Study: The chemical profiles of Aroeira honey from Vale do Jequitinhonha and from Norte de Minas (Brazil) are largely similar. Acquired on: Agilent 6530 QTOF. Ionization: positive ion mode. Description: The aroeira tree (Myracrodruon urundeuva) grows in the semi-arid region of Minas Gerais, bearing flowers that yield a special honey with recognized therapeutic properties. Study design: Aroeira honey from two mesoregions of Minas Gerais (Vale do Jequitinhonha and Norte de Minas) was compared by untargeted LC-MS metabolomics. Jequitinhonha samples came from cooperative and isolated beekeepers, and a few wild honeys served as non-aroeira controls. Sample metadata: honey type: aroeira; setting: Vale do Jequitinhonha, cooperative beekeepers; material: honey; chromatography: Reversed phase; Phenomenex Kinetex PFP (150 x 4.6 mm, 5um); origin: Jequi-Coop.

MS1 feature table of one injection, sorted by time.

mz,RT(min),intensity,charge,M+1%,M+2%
146.023,2.46,3.9e3,-,-,-
444.128,2.46,3.1e3,-,-,-
264.077,2.46,3.0e3,-,-,-
147.075,2.46,2.4e3,-,-,-
691.211,2.46,1.9e3,-,-,-
371.091,2.46,1.8e3,-,-,-
176.093,2.46,1.8e3,-,-,-
384.079,2.46,1.5e3,-,-,-
380.154,2.46,1.5e3,-,-,-
130.087,2.46,1.3e3,-,-,-
848.255,2.46,1.3e3,-,-,-
311.075,2.47,4.7e3,-,-,-
489.101,2.47,4.3e3,1,28,-
515.146,2.47,4.2e3,2,37,-
155.025,2.47,3.8e3,-,-,-
263.061,2.47,3.4e3,-,-,-
256.083,2.47,3.1e3,-,-,-
434.622,2.47,2.5e3,-,-,-
677.199,2.47,1.9e3,2,52,-
208.064,2.47,1.9e3,-,-,-
213.080,2.47,1.7e3,-,-,-
217.049,2.47,1.6e3,-,-,-
425.114,2.47,1.6e3,-,-,-
345.102,2.47,1.5e3,-,-,-
103.039,2.47,1.5e3,-,-,-
280.051,2.47,1.4e3,-,-,-
105.070,2.47,1.3e3,-,-,-
577.108,2.47,1.2e3,-,-,-
183.064,2.48,3.3e3,-,-,-
137.022,2.48,3.0e3,-,-,-
255.096,2.48,2.8e3,-,-,-
117.055,2.48,2.6e3,-,-,-
307.011,2.48,2.6e3,-,-,-
152.986,2.48,2.4e3,-,-,-
141.055,2.48,2.1e3,-,-,-
238.071,2.48,2.0e3,-,-,-
113.071,2.48,1.9e3,-,-,-
344.088,2.48,1.9e3,-,-,-
101.007,2.48,1.7e3,-,-,-
159.075,2.48,1.7e3,-,-,-
442.102,2.48,1.6e3,-,-,-
919.291,2.48,1.6e3,-,-,-
175.041,2.48,1.6e3,-,-,-
703.204,2.48,1.6e3,-,-,-
455.117,2.48,1.5e3,-,-,-
379.033,2.48,1.4e3,-,-,-
196.063,2.48,1.3e3,-,-,-
197.043,2.48,1.2e3,-,-,-
617.171,2.48,1.1e3,-,-,-
247.082,2.49,5.0e3,-,-,-
125.025,2.49,4.4e3,-,-,-
379.106,2.49,4.3e3,-,-,-
757.240,2.49,4.1e3,1,49,29
153.055,2.49,4.0e3,-,-,-
403.124,2.49,4.0e3,-,-,-
107.050,2.49,4.0e3,-,-,-
195.066,2.49,3.9e3,-,-,-
119.049,2.49,3.6e3,-,-,-
274.107,2.49,3.2e3,-,-,-
282.117,2.49,3.2e3,-,-,-
121.063,2.49,2.3e3,-,-,-
630.225,2.49,2.3e3,-,-,-
131.049,2.49,2.0e3,-,-,-
113.067,2.49,2.0e3,-,-,-
405.137,2.49,1.8e3,-,-,-
261.098,2.49,1.5e3,-,-,-
143.034,2.49,1.3e3,-,-,-
1063.334,2.49,1.3e3,-,-,-
811.270,2.49,1.3e3,-,-,-
775.242,2.49,1.1e3,-,-,-
246.098,2.50,4.8e3,-,-,-
205.054,2.50,4.4e3,-,-,-
189.055,2.50,4.3e3,-,-,-
161.061,2.50,4.2e3,-,-,-
567.192,2.50,3.9e3,1,34,-
101.024,2.50,3.6e3,-,-,-
243.087,2.50,3.5e3,-,-,-
729.244,2.50,3.1e3,-,-,-
559.166,2.50,2.8e3,-,-,-
901.282,2.50,2.7e3,1,50,-
133.064,2.50,2.6e3,-,-,-
179.071,2.50,2.5e3,-,-,-
351.108,2.50,2.4e3,-,-,-
363.603,2.50,2.4e3,-,-,-
636.184,2.50,2.0e3,-,-,-
175.038,2.50,2.0e3,-,-,-
187.060,2.50,2.0e3,-,-,-
565.177,2.50,1.8e3,-,-,-
891.296,2.50,1.6e3,-,-,-
721.218,2.50,1.5e3,-,-,-
111.009,2.50,1.4e3,-,-,-
173.045,2.50,1.4e3,-,-,-
333.092,2.50,1.4e3,-,-,-
463.071,2.50,1.3e3,-,-,-
651.151,2.50,1.2e3,-,-,-
151.074,2.50,1.2e3,-,-,-
279.039,2.50,1.1e3,-,-,-
507.111,2.50,1.1e3,-,-,-
180.087,2.51,4.8e3,-,-,-
144.066,2.51,3.6e3,-,-,-
369.118,2.51,2.6e3,-,-,-
113.024,2.51,2.5e3,-,-,-
613.199,2.51,2.3e3,-,-,-
125.062,2.51,1.9e3,-,-,-
667.246,2.51,1.4e3,-,-,-
230.074,2.51,1.1e3,-,-,-
121.029,2.52,2.7e3,-,-,-
296.134,2.52,2.2e3,-,-,-
308.171,2.52,1.6e3,-,-,-
453.162,2.52,1.2e3,-,-,-
157.050,2.52,1.1e3,-,-,-
249.116,2.52,1.1e3,-,-,-
479.049,2.52,1.1e3,-,-,-
276.110,2.52,2.9e3,-,-,-
653.188,2.52,2.1e3,-,-,-
421.136,2.52,1.7e3,-,-,-
797.232,2.52,1.6e3,-,-,-
821.165,2.52,1.1e3,-,-,-
687.178,2.53,4.9e3,1,30,-
666.245,2.53,4.6e3,-,-,-
471.182,2.53,3.9e3,1,28,-
1319.414,2.53,2.0e3,1,59,-
252.143,2.53,1.3e3,-,-,-
828.298,2.53,1.3e3,-,-,-
208.061,2.54,1.3e3,-,-,-
1481.467,2.54,1.2e3,1,64,-
1157.359,2.55,3.2e3,1,47,35
264.143,2.55,2.6e3,-,-,-
100.075,2.55,2.1e3,-,-,-
1001.301,2.55,1.3e3,2,80,-
1253.383,2.55,1.1e3,2,87,-
929.280,2.56,2.1e3,2,83,-
338.153,2.56,1.9e3,-,-,-
280.138,2.56,1.8e3,-,-,-
1172.355,2.56,1.5e3,2,79,-
374.166,2.57,4.4e3,1,22,-
310.097,2.57,3.3e3,-,-,-
1019.312,2.57,3.2e3,-,-,-
522.203,2.57,3.1e3,-,-,-
767.228,2.57,2.6e3,2,67,-
853.254,2.57,2.4e3,-,-,-
306.118,2.57,2.3e3,-,-,-
848.256,2.57,2.3e3,2,71,-
871.252,2.57,2.1e3,-,-,-
300.116,2.57,2.1e3,-,-,-
1100.337,2.57,2.1e3,2,95,-
1010.311,2.57,2.0e3,2,72,-
856.239,2.57,1.8e3,-,-,-
577.106,2.57,1.6e3,-,-,-
240.945,2.57,1.5e3,-,-,-
228.085,2.57,1.5e3,-,-,-
515.147,2.57,1.5e3,-,-,-
1091.330,2.57,1.4e3,2,83,-
937.265,2.57,1.3e3,2,66,-
244.065,2.57,4.7e3,-,-,-
938.287,2.57,4.5e3,1,46,-
397.042,2.57,4.4e3,-,-,-
686.202,2.57,4.0e3,2,57,-
354.611,2.57,3.3e3,-,-,-
157.008,2.57,3.1e3,-,-,-
739.159,2.57,3.0e3,1,32,-
259.089,2.57,2.7e3,-,-,-
370.585,2.57,2.2e3,-,-,-
290.159,2.57,1.9e3,-,-,-
210.076,2.57,1.9e3,-,-,-
286.094,2.57,1.9e3,-,-,-
364.096,2.57,1.7e3,-,-,-
867.241,2.57,1.7e3,-,-,-
1010.304,2.57,1.6e3,2,92,-
369.080,2.57,1.5e3,-,-,-
1015.306,2.57,1.5e3,-,-,-
361.080,2.57,1.5e3,-,-,-
596.177,2.57,1.4e3,-,-,-
678.213,2.57,1.4e3,-,-,-
613.666,2.57,1.3e3,-,-,-
497.149,2.57,1.3e3,-,-,-
677.197,2.57,1.2e3,-,-,-
280.053,2.57,1.2e3,-,-,-
444.172,2.57,1.2e3,-,-,-
1262.388,2.57,1.1e3,2,115,-
138.060,2.57,1.1e3,-,-,-
185.042,2.58,4.6e3,-,-,-
337.111,2.58,4.6e3,-,-,-
217.068,2.58,4.2e3,-,-,-
232.126,2.58,4.0e3,-,-,-
242.946,2.58,3.7e3,-,-,-
170.997,2.58,2.9e3,-,-,-
606.189,2.58,2.8e3,2,51,-
622.168,2.58,2.7e3,-,-,-
169.007,2.58,2.2e3,-,-,-
946.274,2.58,2.0e3,2,88,-
369.030,2.58,2.0e3,-,-,-
452.112,2.58,1.9e3,-,-,-
116.043,2.58,1.9e3,-,-,-
460.155,2.58,1.7e3,-,-,-
1181.361,2.58,1.7e3,2,97,-
694.190,2.58,1.6e3,2,54,-
349.129,2.58,1.6e3,-,-,-
445.122,2.58,1.5e3,-,-,-
289.000,2.58,1.4e3,-,-,-
420.162,2.58,1.4e3,-,-,-
143.019,2.58,1.3e3,-,-,-
202.107,2.58,1.3e3,-,-,-
301.137,2.58,1.3e3,-,-,-
440.174,2.58,1.2e3,-,-,-
125.035,2.58,1.1e3,-,-,-
703.194,2.59,4.8e3,2,65,-
687.211,2.59,3.6e3,2,62,-
416.167,2.59,3.2e3,-,-,-
114.091,2.59,2.6e3,-,-,-
129.064,2.59,2.4e3,-,-,-
114.056,2.59,2.0e3,-,-,-
930.294,2.59,1.9e3,2,66,-
1014.320,2.59,1.8e3,-,-,-
1027.299,2.59,1.5e3,2,99,-
321.049,2.59,1.5e3,-,-,-
166.057,2.59,1.3e3,-,-,-
348.128,2.59,1.3e3,-,-,-
1108.820,2.59,1.1e3,-,-,-
938.789,2.60,3.5e3,2,59,-
356.145,2.60,2.9e3,-,-,-
532.638,2.60,2.7e3,-,-,-
1019.815,2.60,2.4e3,-,-,-
785.724,2.60,2.4e3,-,-,-
1182.377,2.60,1.3e3,2,102,-
1352.422,2.60,1.1e3,2,87,-
705.186,2.61,3.9e3,-,-,-
729.161,2.61,2.6e3,-,-,-
1101.351,2.61,2.3e3,1,69,-
673.182,2.61,2.0e3,-,-,-
769.746,2.61,2.0e3,-,-,-
711.201,2.61,1.7e3,-,-,-
1271.392,2.61,1.7e3,2,96,-
711.145,2.61,1.5e3,-,-,-
1013.318,2.62,4.7e3,-,-,-
1288.389,2.62,3.4e3,2,99,-
1190.369,2.62,2.5e3,2,109,-
1175.370,2.62,1.9e3,1,66,-
1198.360,2.62,1.5e3,2,104,-
1118.334,2.62,2.3e3,-,-,-
708.227,2.62,1.8e3,-,-,-
692.204,2.62,1.6e3,-,-,-
1355.434,2.62,1.3e3,-,-,-
782.294,2.63,4.2e3,1,33,-
458.187,2.63,4.2e3,-,-,-
525.655,2.63,1.9e3,-,-,-
434.119,2.63,1.9e3,-,-,-
264.147,2.63,1.1e3,-,-,-
112.076,2.63,1.1e3,-,-,-
1021.833,2.64,3.1e3,-,-,-
184.071,2.64,1.9e3,-,-,-
1272.913,2.64,1.8e3,2,104,-
156.077,2.64,1.4e3,-,-,-
1532.487,2.64,1.3e3,2,104,-
1035.307,2.64,1.2e3,2,123,-
110.070,2.65,4.4e3,-,-,-
644.237,2.65,2.8e3,1,42,-
140.069,2.65,2.8e3,-,-,-
549.094,2.65,2.4e3,-,-,-
1361.428,2.65,2.0e3,2,92,-
649.177,2.65,1.6e3,-,-,-
1369.914,2.65,1.1e3,-,-,-
1117.331,2.66,3.8e3,2,87,-
282.108,2.66,3.7e3,-,-,-
1063.264,2.66,2.9e3,1,48,-
1101.854,2.66,2.3e3,-,-,-
786.223,2.66,1.8e3,-,-,-
482.187,2.66,1.7e3,-,-,-
122.096,2.66,1.1e3,-,-,-
783.222,2.66,1.1e3,-,-,-
865.247,2.67,3.9e3,2,79,-
439.053,2.67,2.9e3,-,-,-
337.022,2.67,2.8e3,-,-,-
687.218,2.67,2.5e3,-,-,-
280.093,2.67,2.5e3,-,-,-
849.773,2.67,2.4e3,2,81,-
1047.294,2.67,1.9e3,1,56,-
218.104,2.67,1.7e3,-,-,-
901.211,2.67,1.6e3,-,-,-
706.189,2.67,1.5e3,-,-,-
1083.268,2.67,1.5e3,-,-,-
407.103,2.67,1.5e3,-,-,-
302.137,2.67,1.3e3,-,-,-
531.146,2.67,1.2e3,-,-,-
423.085,2.67,1.2e3,-,-,-
508.164,2.68,4.1e3,-,-,-
516.663,2.68,3.4e3,2,78,-
613.162,2.68,2.9e3,-,-,-
124.076,2.68,2.8e3,-,-,-
142.087,2.68,2.6e3,-,-,-
414.151,2.68,2.3e3,-,-,-
287.125,2.68,2.0e3,-,-,-
337.109,2.68,1.9e3,-,-,-
345.102,2.68,1.7e3,-,-,-
199.016,2.68,1.6e3,-,-,-
761.231,2.68,1.5e3,-,-,-
351.074,2.68,1.4e3,-,-,-
469.114,2.68,1.4e3,-,-,-
272.118,2.68,1.3e3,-,-,-
351.125,2.68,1.3e3,-,-,-
129.054,2.68,1.2e3,-,-,-
166.052,2.68,1.2e3,-,-,-
263.061,2.68,5.1e3,-,-,-
305.083,2.68,4.3e3,-,-,-
380.128,2.68,3.5e3,-,-,-
305.135,2.68,2.3e3,-,-,-
353.595,2.68,2.0e3,-,-,-
183.049,2.68,2.0e3,-,-,-
286.093,2.68,2.0e3,-,-,-
243.017,2.68,1.8e3,-,-,-
298.106,2.68,1.7e3,-,-,-
398.156,2.68,1.6e3,-,-,-
428.119,2.68,1.6e3,-,-,-
387.094,2.68,1.6e3,-,-,-
204.124,2.68,1.5e3,-,-,-
205.083,2.68,1.4e3,-,-,-
362.146,2.68,1.4e3,-,-,-
205.056,2.68,1.3e3,-,-,-
135.043,2.68,1.2e3,-,-,-
511.168,2.68,1.1e3,-,-,-
531.084,2.68,1.1e3,-,-,-
316.113,2.69,2.8e3,-,-,-
264.144,2.69,2.7e3,-,-,-
346.111,2.69,2.4e3,-,-,-
200.546,2.69,2.4e3,-,-,-
246.133,2.69,2.1e3,-,-,-
396.187,2.69,2.1e3,-,-,-
286.129,2.69,2.1e3,-,-,-
378.176,2.69,2.0e3,-,-,-
188.091,2.69,1.8e3,-,-,-
436.135,2.69,1.8e3,-,-,-
322.117,2.69,1.7e3,-,-,-
265.053,2.69,1.5e3,-,-,-
257.062,2.69,1.4e3,-,-,-
280.054,2.69,1.4e3,-,-,-
397.044,2.70,3.2e3,-,-,-
579.101,2.70,3.1e3,-,-,-
264.076,2.70,3.0e3,-,-,-
331.061,2.70,2.6e3,-,-,-
271.043,2.70,2.4e3,-,-,-
394.171,2.70,2.3e3,-,-,-
156.102,2.70,1.8e3,-,-,-
453.119,2.70,1.7e3,-,-,-
112.996,2.70,1.2e3,-,-,-
309.014,2.70,1.2e3,-,-,-
312.232,2.70,1.2e3,-,-,-
451.614,2.70,1.1e3,-,-,-
134.062,2.70,1.1e3,-,-,-
502.154,2.71,4.7e3,-,-,-
146.117,2.71,3.8e3,-,-,-
136.042,2.71,3.6e3,-,-,-
289.051,2.71,2.4e3,-,-,-
641.100,2.71,2.4e3,-,-,-
117.054,2.71,1.8e3,-,-,-
340.151,2.71,1.7e3,-,-,-
171.025,2.71,1.6e3,-,-,-
369.086,2.71,1.5e3,-,-,-
273.027,2.71,1.4e3,-,-,-
581.097,2.71,1.4e3,-,-,-
279.001,2.71,1.4e3,-,-,-
657.074,2.71,1.3e3,-,-,-
127.072,2.71,1.2e3,-,-,-
120.045,2.71,1.2e3,-,-,-
110.060,2.72,3.8e3,-,-,-
277.051,2.72,3.5e3,-,-,-
289.001,2.72,2.9e3,-,-,-
321.050,2.72,2.2e3,-,-,-
387.040,2.72,2.1e3,-,-,-
739.161,2.72,1.9e3,-,-,-
211.017,2.72,1.9e3,-,-,-
319.064,2.72,1.2e3,-,-,-
198.969,2.73,4.9e3,-,-,-
182.996,2.73,4.8e3,-,-,-
234.990,2.73,4.0e3,-,-,-
245.052,2.73,2.6e3,-,-,-
101.008,2.73,2.5e3,-,-,-
272.965,2.73,2.2e3,-,-,-
495.020,2.73,2.1e3,-,-,-
759.163,2.73,1.9e3,-,-,-
168.958,2.73,1.5e3,-,-,-
313.050,2.73,1.4e3,-,-,-
201.047,2.73,1.3e3,-,-,-
369.075,2.73,1.2e3,-,-,-
325.074,2.73,1.2e3,-,-,-
284.998,2.73,1.2e3,-,-,-
821.161,2.73,1.2e3,-,-,-
351.020,2.73,1.1e3,-,-,-
231.020,2.73,1.1e3,-,-,-
367.035,2.73,1.1e3,-,-,-
152.986,2.73,3.2e3,-,-,-
261.030,2.73,3.1e3,-,-,-
291.040,2.73,3.0e3,-,-,-
597.111,2.73,2.1e3,-,-,-
301.048,2.73,1.7e3,-,-,-
174.044,2.73,1.7e3,-,-,-
192.045,2.73,1.5e3,-,-,-
318.128,2.73,1.4e3,-,-,-
101.024,2.73,1.4e3,-,-,-
247.040,2.74,4.4e3,-,-,-
219.018,2.74,4.3e3,-,-,-
